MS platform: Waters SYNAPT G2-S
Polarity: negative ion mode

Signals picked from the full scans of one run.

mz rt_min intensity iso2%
401.219 6.66 2.7e4 -
415.235 6.67 5.6e4 -
329.161 6.67 1.0e4 -
201.113 6.67 9.4e3 -
288.128 6.67 7.4e3 -
244.156 6.69 3.5e4 -
254.140 6.69 2.3e4 -
353.034 6.71 1.7e5 5
273.077 6.71 3.0e4 2
481.209 6.71 2.7e4 -
417.213 6.71 1.3e4 -
415.198 6.71 1.2e4 -
222.113 6.71 1.1e4 -
385.188 6.71 7.0e3 -
197.155 6.72 2.3e4 -
224.129 6.74 6.7e3 -
401.219 6.76 1.7e4 -
316.123 6.78 4.5e4 4
553.340 6.78 2.5e4 -
317.161 6.78 1.7e4 -
351.149 6.78 9.6e3 -
403.234 6.78 9.5e3 -
212.130 6.80 7.9e3 -
461.146 6.80 6.3e3 -
198.113 6.82 1.9e4 -
246.117 6.82 8.2e3 -
257.082 6.84 8.2e4 -
255.160 6.84 2.8e4 -
329.234 6.84 1.0e4 -
296.187 6.84 6.8e3 -
379.177 6.86 1.1e4 -
226.145 6.87 5.0e4 -
399.203 6.87 1.6e4 -
407.281 6.87 1.2e4 -
229.145 6.87 8.5e3 -
224.129 6.89 4.4e4 -
453.287 6.89 6.5e3 -
242.140 6.89 6.4e3 -
239.165 6.91 6.2e3 -
214.145 6.92 9.0e3 -
233.095 6.96 2.8e4 2
343.177 7.02 5.1e5 -
405.265 7.04 1.0e4 -
310.203 7.06 8.9e3 -
277.145 7.07 2.4e4 -
238.145 7.07 1.6e4 -
319.177 7.09 1.0e4 -
393.192 7.12 9.0e3 6
266.140 7.14 1.5e5 -
347.024 7.14 1.7e4 5
238.145 7.20 8.3e3 -
225.150 7.20 7.1e3 -
364.998 7.22 7.7e3 6
253.144 7.22 7.5e3 -
405.265 7.22 6.9e3 -
911.504 7.26 7.3e3 -
517.318 7.26 6.8e3 -
379.013 7.27 1.2e4 6
413.182 7.31 1.3e4 -
407.281 7.32 1.4e4 -
345.192 7.35 2.3e4 -
413.218 7.37 7.9e3 -
371.208 7.40 1.8e6 2
743.424 7.40 4.2e5 -
439.195 7.40 6.8e3 -
251.129 7.42 4.7e4 -
283.061 7.42 8.1e3 -
285.076 7.42 7.7e3 3
365.034 7.44 1.4e4 5
499.307 7.47 6.3e3 -
281.045 7.49 7.6e3 -
351.181 7.55 7.0e3 -
313.238 7.57 1.3e4 -
346.170 7.64 4.0e4 -
335.060 7.69 6.1e4 6
330.138 7.69 2.5e4 5
363.018 7.69 1.2e4 6
501.324 7.77 7.0e3 -
385.224 7.79 5.6e5 2
361.079 7.79 1.2e4 10
453.211 7.79 1.0e4 -
265.145 7.84 7.6e3 3
344.155 8.08 3.1e5 4
476.280 8.32 3.9e4 -
564.332 8.34 8.6e4 -
504.311 8.34 3.2e4 -
279.233 8.34 7.5e3 -
295.228 8.39 1.1e4 -
485.223 8.40 6.2e3 10
452.279 8.59 1.2e4 -
540.332 8.60 9.0e4 -
566.348 8.74 1.8e4 -
526.353 8.79 2.8e4 -
466.331 8.79 2.3e4 -
299.096 8.85 9.2e3 -
462.300 8.87 1.8e4 -
333.171 8.90 1.1e4 -
299.259 8.94 6.5e3 -
347.187 9.00 9.0e3 5
311.202 9.08 7.4e3 -
401.143 9.20 1.2e4 -
568.363 9.23 1.4e4 -
415.249 9.23 8.2e3 -
301.158 9.27 4.5e4 2
377.143 9.27 2.2e4 -
361.203 9.27 1.0e4 4
327.127 9.42 4.5e4 5
353.143 9.48 5.1e4 5
303.233 9.48 1.0e4 -
509.220 9.50 1.2e4 -
403.159 9.50 6.9e3 -
379.159 9.58 1.5e5 5
279.233 9.58 8.2e4 -
487.238 9.58 6.9e4 -
341.143 9.68 2.9e4 4
367.159 9.75 1.0e4 6
355.158 9.96 1.4e5 5
255.233 9.96 1.1e4 -
381.174 10.02 1.0e5 5
281.249 10.02 3.1e4 2
369.174 10.17 9.1e3 6
317.176 10.17 6.9e3 -
369.174 10.28 8.9e3 -
265.148 10.57 8.4e4 4
383.190 10.65 7.0e4 6
309.174 10.86 2.3e4 -
297.153 10.91 2.2e4 3
353.201 11.05 1.3e4 6
421.227 11.19 2.2e4 2
293.179 11.25 6.2e4 5
311.169 11.33 5.2e4 5
337.206 11.59 1.0e4 -
325.185 11.85 2.9e4 3
339.200 12.51 8.4e3 -
199.996 13.29 2.0e5 -
321.044 13.29 1.5e5 -
422.983 13.29 7.4e4 8
438.958 13.29 4.3e4 15
337.039 13.29 2.3e4 -
207.994 13.29 2.3e4 -
200.995 13.29 2.2e4 -
320.036 13.29 1.4e4 -
215.992 13.29 1.3e4 -
213.976 13.29 1.1e4 -
173.997 13.29 9.5e3 -
160.018 13.29 9.0e3 -
205.978 13.29 7.6e3 -
529.067 13.29 7.1e3 13
454.953 13.29 6.7e3 -
199.007 13.29 6.3e3 -
112.985 13.33 7.0e3 -
174.956 13.36 2.0e4 -
304.914 13.36 1.2e4 -
199.997 13.51 1.0e4 -
